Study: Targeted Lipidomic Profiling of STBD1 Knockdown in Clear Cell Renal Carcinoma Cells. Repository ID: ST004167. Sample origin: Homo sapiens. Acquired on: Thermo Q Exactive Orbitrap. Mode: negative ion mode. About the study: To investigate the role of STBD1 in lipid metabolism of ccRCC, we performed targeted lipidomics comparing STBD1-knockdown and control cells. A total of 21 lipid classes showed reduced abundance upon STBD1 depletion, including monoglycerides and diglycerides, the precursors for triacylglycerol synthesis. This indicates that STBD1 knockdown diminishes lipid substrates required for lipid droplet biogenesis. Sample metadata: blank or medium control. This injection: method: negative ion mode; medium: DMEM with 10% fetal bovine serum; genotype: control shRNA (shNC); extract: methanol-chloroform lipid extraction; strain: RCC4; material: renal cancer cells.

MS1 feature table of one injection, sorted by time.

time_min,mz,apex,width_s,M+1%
12.94,744.629,9.1e4,8,41
12.94,781.508,8.6e4,6,-
12.94,791.539,7.3e4,6,-
12.94,771.641,5.0e4,6,-
12.94,289.886,2.0e4,26,-
12.94,600.854,1.7e4,24,-
12.97,950.691,9.7e4,6,-
12.97,731.630,6.9e4,6,-
12.97,676.625,6.5e4,6,-
12.97,714.845,6.3e4,218,-
12.97,792.861,4.5e4,49,-
12.97,430.927,3.0e4,33,-
13.00,650.869,6.9e4,176,-
13.00,436.878,6.9e4,15,-
13.00,889.674,4.5e4,24,-
13.00,254.927,3.6e4,15,-
13.00,421.227,2.9e4,15,-
13.00,402.886,2.2e4,19,-
13.00,225.149,2.1e4,20,-
13.02,308.916,1.1e5,10,-
13.02,941.661,7.9e4,5,-
13.02,243.160,7.8e4,11,-
13.02,680.621,7.4e4,6,-
13.02,236.105,6.6e4,13,-
13.02,203.060,4.9e4,21,-
13.02,211.134,4.5e4,11,-
13.02,962.608,4.4e4,13,-
13.02,396.891,4.4e4,20,-
13.02,718.856,4.3e4,106,-
13.02,940.702,3.5e4,13,-
13.02,241.181,3.4e4,16,-
13.02,537.901,3.2e4,255,-
13.02,254.917,3.1e4,33,-
13.02,304.914,2.9e4,15,-
13.02,498.915,2.8e4,57,-
13.02,624.868,2.7e4,15,-
13.02,400.910,2.7e4,15,-
13.02,201.940,2.7e4,13,-
13.02,294.953,2.4e4,129,-
13.02,226.966,2.3e4,29,-
13.02,438.874,2.1e4,26,-
13.05,473.283,8.9e4,11,45
13.05,368.890,8.2e4,13,-
13.05,945.578,7.9e4,8,77
13.05,1091.581,7.2e4,6,-
13.05,221.154,6.5e4,8,-
13.05,362.941,6.1e4,16,-
13.05,940.652,5.9e4,6,-
13.05,333.938,5.7e4,19,-
13.05,833.796,5.3e4,72,-
13.05,269.155,4.7e4,16,-
13.05,572.853,4.6e4,249,-
13.05,468.897,4.3e4,15,-
13.05,215.165,3.0e4,11,-
13.05,370.887,2.8e4,13,-
13.05,322.914,2.6e4,18,-
13.05,662.831,2.5e4,13,-
13.05,494.836,2.3e4,18,-
13.05,213.015,2.3e4,18,-
13.05,299.919,2.1e4,20,-
13.05,200.940,1.9e4,21,-
13.05,333.136,1.8e4,39,-
13.08,868.606,1.2e5,10,53
13.08,582.882,9.8e4,167,-
13.08,718.638,9.2e4,5,-
13.08,718.613,6.3e4,15,-
13.08,473.307,6.1e4,13,-
13.08,504.865,5.8e4,93,-
13.08,935.547,5.7e4,7,-
13.08,536.885,3.9e4,21,-
13.08,604.873,3.3e4,52,-
13.08,708.828,2.9e4,116,-
13.10,850.632,5.6e4,6,-
13.13,257.819,2.0e4,53,-
13.13,322.905,1.7e4,31,-
13.13,598.856,1.3e4,51,-
13.16,711.618,4.6e4,6,-
13.16,686.593,3.9e4,8,-
13.16,646.616,2.6e4,6,-
13.16,730.545,2.1e4,6,-
13.16,373.224,1.3e4,53,-
13.16,222.878,1.3e4,53,-
13.16,341.270,1.3e4,8,-
13.16,458.880,1.2e4,28,-
13.19,862.713,4.9e4,18,-
13.19,781.510,2.4e4,6,-
13.19,930.699,1.7e4,8,-
13.19,642.838,1.3e4,51,-
13.19,312.885,1.3e4,51,-
13.19,826.768,1.2e4,13,-
13.21,207.837,1.6e4,49,-
13.21,997.683,1.3e4,18,-
13.21,226.963,1.2e4,8,-
13.27,248.984,2.7e4,53,-
13.27,766.787,1.3e4,46,-
13.29,630.812,1.4e4,11,-
13.29,275.880,1.3e4,53,-
13.29,257.140,1.2e4,53,-
13.29,1030.599,1.0e4,10,-
13.32,884.721,1.0e5,7,56
13.32,874.691,7.2e4,7,-
13.32,248.985,2.8e4,185,-
13.32,325.863,2.0e4,51,-
13.32,590.825,1.3e4,41,-
13.32,998.690,1.3e4,10,-
13.35,870.705,7.8e4,8,-
13.35,762.624,6.5e4,8,-
13.35,643.851,1.4e4,48,-
13.35,686.755,1.2e4,11,-
13.38,704.539,1.1e5,6,-
13.38,786.844,2.5e4,106,-
13.38,957.621,2.4e4,7,-
13.38,628.797,1.9e4,53,-
13.38,532.867,1.5e4,40,-
13.38,440.890,1.5e4,24,-
13.38,227.165,1.4e4,53,-
13.38,429.151,1.4e4,29,-
13.38,355.159,1.4e4,31,-
13.38,1465.971,1.3e4,48,-
13.38,600.855,1.3e4,48,-
13.38,454.928,1.2e4,40,-
13.38,228.161,1.2e4,53,-
13.38,269.140,1.2e4,20,-
13.38,380.863,1.1e4,18,-
13.38,735.502,1.1e4,13,-
13.38,922.818,1.1e4,43,-
13.40,892.626,1.0e5,7,55
13.40,916.663,9.8e4,7,63
13.40,702.541,8.0e4,7,-
13.40,812.700,6.3e4,7,-
13.40,984.650,4.5e4,7,56
13.40,1062.666,2.7e4,7,-
13.40,558.812,2.2e4,49,-
13.40,393.894,1.6e4,38,-
13.40,255.197,1.6e4,51,-
13.40,948.775,1.5e4,33,-
13.40,471.333,1.5e4,54,-
13.40,270.216,1.4e4,53,-
13.40,799.822,1.4e4,10,-
13.40,286.862,1.3e4,53,-
13.40,365.888,1.3e4,53,-
13.40,463.897,1.1e4,49,-
13.40,712.840,1.1e4,38,-
13.40,529.869,1.1e4,16,-
13.40,216.879,1.1e4,21,-
13.40,601.823,1.0e4,18,-
13.43,768.673,4.3e4,7,-
13.43,758.645,4.2e4,10,-
13.43,728.634,4.1e4,8,-
13.43,738.663,3.9e4,8,59
13.43,599.872,1.5e4,46,-
13.43,288.859,1.5e4,51,-
13.43,692.854,1.4e4,51,-
13.43,556.878,1.4e4,51,-
13.43,390.892,1.4e4,51,-
13.43,210.949,1.3e4,33,-
13.43,299.223,1.2e4,51,-
13.43,297.208,1.2e4,53,-
13.43,461.882,1.2e4,23,-
13.43,503.883,1.2e4,26,-
13.43,428.846,1.2e4,18,-
13.43,511.885,1.1e4,30,-
13.43,433.876,1.0e4,28,-
13.46,696.608,1.1e5,8,-
13.46,723.627,5.2e4,7,-
13.46,729.638,4.2e4,8,49
13.46,231.871,1.5e4,51,-
13.46,214.783,1.1e4,36,-
13.48,702.619,7.3e4,7,-
13.48,712.649,7.3e4,7,53
13.48,704.616,2.2e4,7,-
13.48,840.650,1.5e4,10,-
13.51,852.647,1.9e4,12,54
13.51,980.777,1.2e4,10,-
13.54,794.598,1.2e5,7,54
13.54,860.675,9.7e4,7,56
13.54,716.540,6.3e4,7,-
13.54,714.542,5.9e4,8,-
13.54,938.693,5.2e4,7,69
13.54,887.696,2.4e4,7,-
13.54,325.907,1.1e4,48,-
13.54,216.780,1.1e4,31,-
13.54,614.841,1.0e4,28,-
13.57,700.602,5.8e4,8,51
13.57,710.632,5.2e4,8,-
13.57,814.635,3.9e4,8,53
13.57,205.988,1.6e4,51,-
13.57,289.886,1.3e4,25,-
13.57,283.228,1.1e4,30,-
13.57,313.881,1.0e4,17,-
13.59,1046.774,6.2e4,7,56
13.59,784.625,4.1e4,10,53
13.59,742.658,2.9e4,7,-
13.59,732.629,2.6e4,7,-
13.59,810.640,1.1e4,8,-
13.59,579.842,1.0e4,26,-
13.62,630.813,1.4e4,20,-
13.62,307.852,1.0e4,31,-
13.65,698.800,1.3e4,30,-
13.68,501.863,1.3e4,36,-
13.71,671.566,4.8e4,7,-
13.71,229.920,2.0e4,53,-
13.71,1085.780,1.4e4,10,-
13.71,241.946,1.3e4,51,-
13.71,762.774,1.2e4,51,-
13.73,703.547,3.6e4,7,-
13.73,712.580,3.4e4,7,-
13.73,338.198,1.4e4,35,-
13.73,474.287,1.2e4,31,-
13.73,928.837,1.1e4,23,-
13.76,786.640,2.7e4,12,52
13.76,203.941,1.3e4,26,-
13.76,740.848,1.2e4,31,-
13.76,908.778,1.1e4,30,-
13.76,497.848,1.1e4,38,-
13.76,512.167,1.1e4,23,-
13.76,328.169,1.1e4,21,-
13.76,244.888,1.1e4,16,-
13.76,583.885,1.0e4,12,-
13.79,231.918,1.5e4,51,-
13.79,564.821,1.3e4,44,-
13.79,784.830,1.1e4,33,-
13.82,708.652,3.8e4,7,-
13.82,1010.706,1.4e4,15,66
13.84,942.718,5.9e4,21,57
13.84,947.772,2.3e4,13,-
13.84,346.872,1.7e4,10,-
13.84,239.129,1.4e4,51,-
13.84,741.864,1.2e4,51,-
13.87,984.689,2.3e4,13,54
13.87,891.690,1.6e4,10,-
13.87,335.892,1.3e4,49,-
13.87,764.772,1.2e4,49,-
13.90,682.637,1.1e5,7,52
13.90,672.608,9.3e4,7,36
13.90,699.627,4.6e4,8,38
13.90,1006.785,2.1e4,8,-
13.90,648.470,1.6e4,43,-
13.90,731.834,1.5e4,20,-
13.90,750.814,1.1e4,13,-
13.90,826.768,1.0e4,25,-
13.90,426.849,1.0e4,31,-
13.92,782.689,5.9e4,7,-
13.92,772.660,5.8e4,7,-
13.92,774.660,2.4e4,7,-
13.92,1052.677,1.1e4,7,-
13.92,216.780,1.0e4,11,-
13.92,702.878,1.0e4,20,-
13.95,834.630,7.6e4,7,-
13.95,474.310,1.4e4,53,-
13.95,644.853,1.4e4,51,-
13.98,332.922,1.4e4,21,-
14.01,854.665,8.9e4,10,53
14.01,724.873,7.7e4,123,-
14.01,792.861,3.8e4,145,-
14.01,669.616,3.6e4,8,-
14.01,215.092,3.5e4,10,-
14.01,860.849,2.8e4,56,-
14.01,774.801,1.9e4,158,-
14.01,798.810,1.8e4,21,-
14.01,314.242,1.2e4,69,-
14.03,678.641,1.1e5,6,30
14.03,773.495,1.0e5,8,50
14.03,916.702,9.8e4,19,47
14.03,646.857,9.0e4,205,-
14.03,733.646,8.1e4,8,-
14.03,647.467,6.7e4,217,-
14.03,806.620,6.4e4,8,57
14.03,734.648,6.2e4,6,-
14.03,473.283,6.2e4,11,-
14.03,886.609,5.4e4,8,-
14.03,1100.597,5.4e4,8,-
14.03,668.613,4.9e4,11,-
14.03,257.176,4.8e4,13,-
14.03,776.543,4.1e4,8,-
14.03,797.605,3.1e4,11,-
14.03,229.108,2.8e4,13,-
14.03,250.981,2.8e4,10,-
14.03,672.860,2.8e4,31,-
14.03,854.830,2.8e4,11,-
14.03,249.964,2.8e4,11,-
14.03,243.124,2.6e4,11,-
14.03,219.087,2.6e4,26,-
14.03,531.884,2.4e4,15,-
14.03,1011.763,2.4e4,13,-
14.03,464.879,2.3e4,11,-
14.03,213.077,2.3e4,16,-
14.03,233.930,2.1e4,21,-
14.03,825.766,2.0e4,98,-
14.03,499.365,1.9e4,10,-
14.03,375.878,1.7e4,86,-
14.06,666.511,8.8e4,218,42
14.06,1032.612,8.6e4,8,45
14.06,782.832,4.8e4,72,-
14.06,724.646,4.6e4,6,-
14.06,300.902,4.2e4,10,-
14.06,734.498,2.8e4,29,-
14.06,589.902,2.7e4,16,-
14.06,730.821,2.4e4,21,-
14.06,200.940,2.2e4,15,-
14.06,443.898,2.1e4,36,-
14.06,842.789,2.0e4,21,-
14.06,530.868,1.8e4,31,-
14.06,255.124,1.7e4,21,-
14.06,379.922,1.4e4,36,-
14.09,756.673,4.3e4,7,-
14.09,511.854,1.9e4,59,-
14.09,240.871,1.5e4,25,-
14.09,359.208,1.2e4,29,-
14.14,501.862,1.1e4,33,-
14.17,721.656,2.1e4,8,-
14.17,532.867,1.2e4,62,-
14.19,947.772,2.3e4,23,-
14.19,737.643,1.5e4,7,-
14.19,556.876,1.3e4,10,-
14.19,272.232,1.1e4,15,-
14.22,474.310,1.1e4,13,-
14.25,700.797,1.0e4,16,-
14.25,618.768,1.0e4,13,-
14.28,216.781,1.1e4,12,-
14.31,722.669,9.2e4,7,45
14.31,712.639,7.6e4,7,-
14.31,739.659,3.2e4,7,-
14.31,289.886,1.3e4,15,-
14.31,598.856,1.2e4,72,-
14.31,332.922,1.1e4,83,-
14.33,982.793,5.6e4,7,81
14.33,634.891,1.6e4,44,-
14.33,756.590,1.6e4,7,-
14.33,485.349,1.3e4,94,-
14.33,315.878,1.2e4,11,-
14.33,830.762,1.1e4,15,-
14.36,886.737,9.3e4,8,-
14.36,876.708,5.5e4,6,53
14.36,888.744,1.8e4,6,-
14.36,634.824,1.2e4,16,-
14.36,298.247,1.2e4,21,-
14.36,501.825,1.2e4,49,-
14.36,569.812,1.1e4,18,-
14.36,1465.969,1.1e4,28,-
14.36,496.834,1.1e4,36,-
14.36,461.882,1.0e4,23,-
14.39,764.639,6.4e4,6,-
14.39,998.780,2.7e4,6,57
14.39,599.871,1.6e4,18,-
14.39,440.890,1.6e4,69,-
14.39,764.773,1.6e4,26,-
14.39,508.877,1.5e4,28,-
14.39,786.675,1.4e4,6,-
14.39,304.915,1.4e4,29,-
14.39,390.881,1.3e4,20,-
14.39,948.774,1.2e4,18,-
14.39,642.838,1.2e4,36,-
14.39,788.778,1.2e4,16,-
14.39,203.941,1.2e4,49,-
14.39,711.838,1.2e4,80,-
14.39,287.223,1.2e4,29,-
14.39,788.545,1.1e4,18,-
14.39,343.250,1.1e4,29,-
14.41,1008.810,5.2e4,6,-
14.41,766.694,3.8e4,6,55
14.41,980.772,2.9e4,11,67
14.41,756.665,2.8e4,6,-
14.41,741.864,1.4e4,67,-
14.41,682.827,1.3e4,47,-
14.41,313.203,1.3e4,11,-
14.41,799.821,1.0e4,44,-
14.44,575.864,1.8e4,99,-
14.44,325.907,1.3e4,120,-
14.47,740.679,4.4e4,6,65
14.47,757.669,2.4e4,6,-
14.47,365.888,1.2e4,96,-
14.52,725.643,5.7e4,7,-
14.52,728.634,5.3e4,8,42
14.52,738.663,4.5e4,7,52
14.52,742.574,2.6e4,7,-
14.52,842.666,2.3e4,10,32
14.52,566.903,1.8e4,94,-
14.52,530.868,1.0e4,13,-
14.55,760.660,3.0e4,7,-
14.55,233.931,1.3e4,116,-
14.60,562.150,1.3e4,16,-
14.60,576.865,1.2e4,78,-
14.60,798.810,1.2e4,11,-
14.63,740.847,1.4e4,82,-
14.63,209.082,1.2e4,23,-
14.66,669.620,3.3e4,7,-
14.66,802.486,1.3e4,47,-
14.66,788.780,1.1e4,15,-
14.68,1013.778,1.5e4,13,-
14.68,352.912,1.3e4,69,-
14.68,584.814,1.0e4,8,-
14.71,632.809,1.2e4,46,-
14.71,386.863,1.1e4,63,-
14.74,243.953,4.2e4,211,-
14.77,1039.796,2.2e4,13,76
14.77,1014.786,1.9e4,13,-
14.77,686.755,1.4e4,70,-
14.77,345.192,1.2e4,46,-
14.77,443.302,1.0e4,20,-
